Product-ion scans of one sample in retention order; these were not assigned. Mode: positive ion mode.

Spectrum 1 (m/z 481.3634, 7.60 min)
> 111.087/0.04
> 135.081/0.09
> 155.115/0.06
> 173.136/0.06
> 207.103/0.04
> 229.119/0.05
> 436.318/0.04
> 479.329/0.11
> 479.358/0.11
> 481.364/1.00

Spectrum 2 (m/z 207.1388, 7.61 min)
> 97.992/0.85
> 171.922/0.25
> 186.194/0.44
> 194.133/1.00

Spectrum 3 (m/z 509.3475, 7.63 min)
> 95.085/0.04
> 143.080/0.04
> 149.136/0.04
> 211.132/0.04
> 215.188/0.04
> 297.138/0.08
> 449.340/0.06
> 466.319/0.05
> 507.359/0.13
> 509.349/1.00

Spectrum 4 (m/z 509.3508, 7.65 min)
> 147.118/0.22
> 185.988/0.19
> 207.097/0.19
> 225.109/0.19
> 251.125/0.34
> 255.118/0.21
> 399.331/0.20
> 449.341/0.43
> 506.357/0.19
> 507.365/1.00

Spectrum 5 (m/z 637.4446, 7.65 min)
> 119.050/0.05
> 193.117/0.05
> 297.242/0.06
> 321.169/0.05
> 477.332/0.06
> 621.448/0.05
> 634.419/0.08
> 635.362/0.08
> 635.429/0.26
> 637.442/1.00

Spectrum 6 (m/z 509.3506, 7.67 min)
> 193.121/0.18
> 225.117/0.15
> 359.177/0.15
> 449.345/0.27
> 489.315/0.16
> 503.837/0.18
> 506.357/0.22
> 507.341/0.45
> 507.401/0.14
> 509.345/1.00

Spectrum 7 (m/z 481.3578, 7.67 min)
> 135.119/0.07
> 171.055/0.07
> 172.100/0.07
> 203.178/0.07
> 239.234/0.07
> 241.144/0.06
> 459.276/0.07
> 479.294/0.16
> 479.346/0.14
> 481.364/1.00

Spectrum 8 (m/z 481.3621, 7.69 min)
> 157.097/0.06
> 163.142/0.08
> 191.106/0.10
> 201.150/0.07
> 222.121/0.06
> 247.124/0.10
> 405.244/0.06
> 455.270/0.07
> 479.339/0.33
> 481.359/1.00

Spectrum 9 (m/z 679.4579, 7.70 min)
> 123.047/0.09
> 199.188/0.09
> 253.142/0.09
> 299.272/0.09
> 307.154/0.11
> 676.432/0.12
> 677.227/0.09
> 677.379/0.12
> 677.454/0.95
> 679.454/1.00

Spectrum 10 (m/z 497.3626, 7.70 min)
> 93.068/0.10
> 162.135/0.09
> 174.033/0.09
> 294.130/0.10
> 313.208/0.09
> 479.335/0.09
> 481.358/0.15
> 494.356/0.10
> 495.372/0.92
> 497.360/1.00

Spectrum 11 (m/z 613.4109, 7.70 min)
> 151.073/0.06
> 301.184/0.09
> 317.168/0.16
> 319.179/0.07
> 427.354/0.10
> 539.376/0.07
> 610.362/0.07
> 611.394/0.21
> 611.453/0.13
> 613.419/1.00

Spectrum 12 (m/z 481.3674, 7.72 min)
> 95.097/0.04
> 133.103/0.04
> 161.095/0.05
> 217.154/0.04
> 227.129/0.09
> 331.224/0.06
> 397.312/0.07
> 444.405/0.05
> 479.335/0.27
> 481.364/1.00

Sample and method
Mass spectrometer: maXis
Sample: run type: blank; method: C18 reverse phase, ESI positive, maXis
Study: Shiseido skin samples
